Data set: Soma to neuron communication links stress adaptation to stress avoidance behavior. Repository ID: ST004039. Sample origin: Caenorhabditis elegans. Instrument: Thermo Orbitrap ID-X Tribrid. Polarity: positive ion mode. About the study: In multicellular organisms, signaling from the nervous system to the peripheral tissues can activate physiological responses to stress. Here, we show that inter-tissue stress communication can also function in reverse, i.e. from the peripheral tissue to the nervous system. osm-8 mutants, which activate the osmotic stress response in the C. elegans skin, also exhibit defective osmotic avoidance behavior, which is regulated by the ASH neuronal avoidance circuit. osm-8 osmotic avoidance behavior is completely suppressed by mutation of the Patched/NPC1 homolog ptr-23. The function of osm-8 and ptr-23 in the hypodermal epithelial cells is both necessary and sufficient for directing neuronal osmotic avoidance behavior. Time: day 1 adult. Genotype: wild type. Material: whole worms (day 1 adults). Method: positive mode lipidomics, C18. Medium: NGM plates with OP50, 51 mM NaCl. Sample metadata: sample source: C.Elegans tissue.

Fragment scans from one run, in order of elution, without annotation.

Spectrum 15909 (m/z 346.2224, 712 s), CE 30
Tall (above 40% of base peak): [50.5095 98.6993 111.9318 129.3989 153.3406 161.6312 172.7408 243.5617 326.5476]

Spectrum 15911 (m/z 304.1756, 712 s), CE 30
Tall (above 40% of base peak): [58.7815 62.0733 70.3155 72.0383 115.7012 150.1615 196.7143 197.3272]

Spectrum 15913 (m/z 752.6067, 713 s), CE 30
Tall (above 40% of base peak): [184.0733]
Short (below 10%): [86.0962 124.9996]

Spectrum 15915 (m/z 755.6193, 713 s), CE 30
Tall (above 40% of base peak): [184.0731]
Medium (10-40%): [185.0766 186.0777]
Short (below 10%): [86.0962 124.9994 187.0804 614.5162 615.5248]

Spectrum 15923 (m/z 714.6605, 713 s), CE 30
Tall (above 40% of base peak): [102.1275]
Medium (10-40%): [100.9318 138.1474 176.9682]

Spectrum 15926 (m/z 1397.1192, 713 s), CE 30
Tall (above 40% of base peak): [184.0733 393.8097 413.2054 1180.1461]

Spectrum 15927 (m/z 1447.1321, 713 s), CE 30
Tall (above 40% of base peak): [406.2354 504.4569 950.3147 1397.8802]

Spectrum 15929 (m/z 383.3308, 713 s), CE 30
Tall (above 40% of base peak): [383.3305]
Medium (10-40%): [57.9688 58.9922 81.6698 147.3223 241.4161]

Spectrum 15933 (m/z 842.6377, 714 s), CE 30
Tall (above 40% of base peak): [184.0729]
Medium (10-40%): [784.5975]
Short (below 10%): [91.3063 106.6114 112.1589 115.2973 118.9346 132.7090]

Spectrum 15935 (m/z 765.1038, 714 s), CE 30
Tall (above 40% of base peak): [184.0732]
Medium (10-40%): [86.0963 146.9819 592.5351]
Short (below 10%): [224.7969 511.3836 593.5366 716.5317]

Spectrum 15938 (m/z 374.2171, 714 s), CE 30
Tall (above 40% of base peak): [67.5199 110.6063 117.2427 182.7461 201.1243 217.4763]

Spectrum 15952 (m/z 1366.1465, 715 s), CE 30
Tall (above 40% of base peak): [184.0735 330.5065]

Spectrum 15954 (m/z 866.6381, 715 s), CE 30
Tall (above 40% of base peak): [184.0731]
Short (below 10%): [184.0522 219.2005 447.8810 808.5843]

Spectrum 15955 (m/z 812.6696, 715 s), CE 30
Tall (above 40% of base peak): [184.0732]
Medium (10-40%): [185.0766]
Short (below 10%): [86.0962 124.9997 186.0775]

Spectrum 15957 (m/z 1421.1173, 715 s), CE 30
Tall (above 40% of base peak): [184.0718 264.4684 305.3678 315.8862]

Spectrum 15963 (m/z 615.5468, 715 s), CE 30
Tall (above 40% of base peak): [123.0257 162.7971 209.0828 405.0002]

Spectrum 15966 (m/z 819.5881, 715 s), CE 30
Tall (above 40% of base peak): [184.0732 603.5375]
Medium (10-40%): [146.9824 458.2402]

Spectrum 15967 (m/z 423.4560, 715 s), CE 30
Tall (above 40% of base peak): [83.7318 144.9235 397.3512]

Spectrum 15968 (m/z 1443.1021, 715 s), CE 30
Tall (above 40% of base peak): [184.0731 436.3034 515.5864 807.6739 889.7350]
Medium (10-40%): [874.0535]

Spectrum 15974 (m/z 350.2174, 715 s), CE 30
Tall (above 40% of base peak): [54.5381 59.5924 66.8929 102.3498 137.6454]

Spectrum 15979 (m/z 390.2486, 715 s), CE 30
Tall (above 40% of base peak): [149.0226]
Medium (10-40%): [52.2271 54.3528 89.6838 98.6321 108.0653 113.2603 378.8554]

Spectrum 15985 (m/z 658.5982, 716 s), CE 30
Tall (above 40% of base peak): [89.0597 133.0859]
Medium (10-40%): [87.0443 117.9135 368.9963 624.0273]

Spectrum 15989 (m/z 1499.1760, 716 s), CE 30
Tall (above 40% of base peak): [184.0732]
Short (below 10%): [185.0775 198.0894 321.9871 746.5666 753.6144]

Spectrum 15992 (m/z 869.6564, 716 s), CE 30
Tall (above 40% of base peak): [184.0732]
Medium (10-40%): [185.0772]
Short (below 10%): [109.0224 158.8054 237.9322 300.0126 415.0311 686.8350 811.5997]

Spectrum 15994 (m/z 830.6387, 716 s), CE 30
Tall (above 40% of base peak): [146.9816 184.0732 647.5010]
Medium (10-40%): [625.5260 648.5089 771.4911]
Short (below 10%): [111.9434 114.0635 119.0962 341.3057 487.2239 640.8213 772.5989]

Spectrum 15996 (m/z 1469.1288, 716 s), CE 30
Tall (above 40% of base peak): [184.0731]
Medium (10-40%): [753.6137]
Short (below 10%): [221.1166 374.6818 483.0135 613.5216 627.1523]

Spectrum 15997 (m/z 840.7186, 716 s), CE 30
Tall (above 40% of base peak): [89.3281 90.7588 93.4692 98.9457 162.2267 184.0734 400.1400]

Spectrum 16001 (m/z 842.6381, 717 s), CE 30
Tall (above 40% of base peak): [184.0731]
Medium (10-40%): [146.9821 661.5189]
Short (below 10%): [95.8741 102.0924 132.9828 137.9933 185.0770 185.8309]

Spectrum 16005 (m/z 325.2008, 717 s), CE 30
Tall (above 40% of base peak): [50.6872 60.1081 64.0146 64.5305 84.4078 92.5803 121.2697]

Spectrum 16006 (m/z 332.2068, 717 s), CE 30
Tall (above 40% of base peak): [92.8577 106.0910 136.8794 233.0150 240.8906]

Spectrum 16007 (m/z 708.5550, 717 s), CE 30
Tall (above 40% of base peak): [203.5401 221.7373]

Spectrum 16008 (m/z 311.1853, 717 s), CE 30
Tall (above 40% of base peak): [62.9930 109.1016 111.9039 292.8473]

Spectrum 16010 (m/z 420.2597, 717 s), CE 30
Tall (above 40% of base peak): [69.1098 99.5364 127.5442 230.1791 270.9843]

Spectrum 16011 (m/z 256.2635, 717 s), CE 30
Tall (above 40% of base peak): [256.2628]
Medium (10-40%): [52.6624 52.8717 60.5607 154.3722 192.5953]

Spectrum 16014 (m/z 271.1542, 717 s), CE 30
Tall (above 40% of base peak): [61.8926 83.5808 92.5081 165.3986 176.1868]

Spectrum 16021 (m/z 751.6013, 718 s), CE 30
Tall (above 40% of base peak): [184.0731]
Short (below 10%): [86.0963 125.0005]

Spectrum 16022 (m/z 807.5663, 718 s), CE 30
Tall (above 40% of base peak): [184.0732]
Short (below 10%): [86.0962 124.9994 146.9815 624.5023 748.4976]

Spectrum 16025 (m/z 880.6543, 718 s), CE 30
Tall (above 40% of base peak): [184.0731]
Short (below 10%): [261.2777 483.2857 759.5236]

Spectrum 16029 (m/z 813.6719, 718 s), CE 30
Tall (above 40% of base peak): [184.0732]
Medium (10-40%): [185.0766 186.0778]
Short (below 10%): [86.0963 87.0996 124.9996 187.0818]

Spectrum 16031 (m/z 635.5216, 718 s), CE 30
Tall (above 40% of base peak): [100.8962 360.1340 412.4672 635.5297]

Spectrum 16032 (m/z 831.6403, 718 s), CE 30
Tall (above 40% of base peak): [146.9816 184.0731 649.5165 773.5052]
Medium (10-40%): [627.5377 648.5071]
Short (below 10%): [95.0855 121.1018 185.0758 346.8507 480.7364 647.4998 772.4972]

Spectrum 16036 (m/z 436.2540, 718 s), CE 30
Tall (above 40% of base peak): [113.4061 149.0240]

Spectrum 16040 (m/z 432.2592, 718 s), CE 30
Tall (above 40% of base peak): [70.4894 71.4940 77.8151 80.6146 88.1116]

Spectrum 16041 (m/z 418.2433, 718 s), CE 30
Tall (above 40% of base peak): [60.4347 120.5479 179.5115 187.8329 218.0295 310.3927]

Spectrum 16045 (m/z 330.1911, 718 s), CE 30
Tall (above 40% of base peak): [64.0588 70.2329 72.3993 78.6014 127.1099 164.3594 207.4169 225.5633 306.1756]

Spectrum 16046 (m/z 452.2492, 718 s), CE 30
Tall (above 40% of base peak): [59.9488 66.5631 68.7710 90.2909 119.5457 134.3575 137.8703 155.6604 303.4819]

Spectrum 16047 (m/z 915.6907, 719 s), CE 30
Tall (above 40% of base peak): [155.1182 172.1450 184.0729 650.5211]
Medium (10-40%): [104.1277 146.1656 223.8082 231.8837 281.8098 555.9716 603.5352]

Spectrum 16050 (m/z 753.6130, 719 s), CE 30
Tall (above 40% of base peak): [184.0733]
Short (below 10%): [86.0962 124.9997 185.0764 613.5192 753.6125]

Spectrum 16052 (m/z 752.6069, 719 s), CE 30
Tall (above 40% of base peak): [184.0732]
Short (below 10%): [86.0963 124.9996]

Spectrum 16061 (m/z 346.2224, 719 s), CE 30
Tall (above 40% of base peak): [51.1956 104.0930]

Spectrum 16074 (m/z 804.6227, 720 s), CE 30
Tall (above 40% of base peak): [184.0728]
Medium (10-40%): [86.4423 107.1007 153.5335 172.2616 193.3706]

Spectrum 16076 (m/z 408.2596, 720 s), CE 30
Tall (above 40% of base peak): [74.0833 78.1116 84.1119 100.9757 166.0232]

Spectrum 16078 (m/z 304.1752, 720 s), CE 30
Tall (above 40% of base peak): [68.7937 90.7020 100.5862 129.4633]

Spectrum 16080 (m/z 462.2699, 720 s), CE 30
Tall (above 40% of base peak): [64.5704 84.3140 122.8101 183.4437 252.9113 314.6511 331.5397]

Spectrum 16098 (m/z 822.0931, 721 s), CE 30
Tall (above 40% of base peak): [184.0733]
Short (below 10%): [86.0962 124.9995]

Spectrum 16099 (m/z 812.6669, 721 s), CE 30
Tall (above 40% of base peak): [184.0733]
Medium (10-40%): [185.0766]
Short (below 10%): [86.0962 124.9995 186.0776]

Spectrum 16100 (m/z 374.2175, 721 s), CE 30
Tall (above 40% of base peak): [67.4186 119.5839 239.2154 253.2288]

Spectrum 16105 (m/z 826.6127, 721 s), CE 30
Tall (above 40% of base peak): [184.0731]
Medium (10-40%): [185.0767 186.0775]
Short (below 10%): [91.0285 124.9988 187.0816 492.9113]

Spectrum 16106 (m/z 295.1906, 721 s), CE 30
Tall (above 40% of base peak): [53.4581 82.7465 96.4953 110.4903 143.5495 174.7645 201.5083]

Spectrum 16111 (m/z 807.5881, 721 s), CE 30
Tall (above 40% of base peak): [184.0731]
Short (below 10%): [86.0965 103.9136 125.0002 146.9821 178.9104 184.0429 185.0779 215.8145 240.0615 591.5382 624.5109 807.5760]

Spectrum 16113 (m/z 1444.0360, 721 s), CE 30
Tall (above 40% of base peak): [575.5027 587.5032]
Medium (10-40%): [191.9165 285.9920 302.8129 887.0596 1190.6805]

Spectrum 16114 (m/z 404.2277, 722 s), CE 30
Tall (above 40% of base peak): [119.1161 220.9641 264.0102 384.4379]

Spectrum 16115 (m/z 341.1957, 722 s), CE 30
Tall (above 40% of base peak): [51.8299 53.6289 62.5596 70.1616 130.1218 221.7656 303.4340]

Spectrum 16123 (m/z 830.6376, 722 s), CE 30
Tall (above 40% of base peak): [184.0729]
Medium (10-40%): [647.5016]
Short (below 10%): [138.8961 146.9819 169.1014]

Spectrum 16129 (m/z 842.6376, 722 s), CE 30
Tall (above 40% of base peak): [184.0732]
Medium (10-40%): [287.9866 442.4906 714.4409]

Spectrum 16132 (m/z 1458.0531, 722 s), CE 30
Tall (above 40% of base peak): [575.5037 601.5181]
Short (below 10%): [184.0724 197.0600 458.0870 576.5101 602.5215 903.5416]

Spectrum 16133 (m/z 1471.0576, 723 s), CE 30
Tall (above 40% of base peak): [184.0737 587.5042 588.5080 601.5201 602.5208 613.5207]
Medium (10-40%): [376.1463 575.5024 576.5057 614.5276]

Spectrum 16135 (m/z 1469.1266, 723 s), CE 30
Tall (above 40% of base peak): [184.0736]
Medium (10-40%): [601.5245 654.0872]

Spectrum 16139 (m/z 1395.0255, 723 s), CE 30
Tall (above 40% of base peak): [537.4877 538.4917 575.5041 576.5080]
Medium (10-40%): [153.9417 179.0937 242.2293 460.6511 903.5951]

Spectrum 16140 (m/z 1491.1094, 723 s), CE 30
Tall (above 40% of base peak): [184.0732]
Medium (10-40%): [185.0771]
Short (below 10%): [150.8435 380.4429 401.8368 665.3741 715.0798]

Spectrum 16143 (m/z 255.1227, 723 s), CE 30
Tall (above 40% of base peak): [102.5675 134.7065]

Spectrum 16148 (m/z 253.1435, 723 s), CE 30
Tall (above 40% of base peak): [51.4435 73.9965 78.1145 98.0011 154.7361 163.4197 176.4081 215.3858]

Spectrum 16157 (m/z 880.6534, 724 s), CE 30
Tall (above 40% of base peak): [184.0730]
Short (below 10%): [125.0002 185.0773 211.2168 822.6048]

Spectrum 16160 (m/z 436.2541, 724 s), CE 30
Tall (above 40% of base peak): [105.4056 118.2890 157.4034]
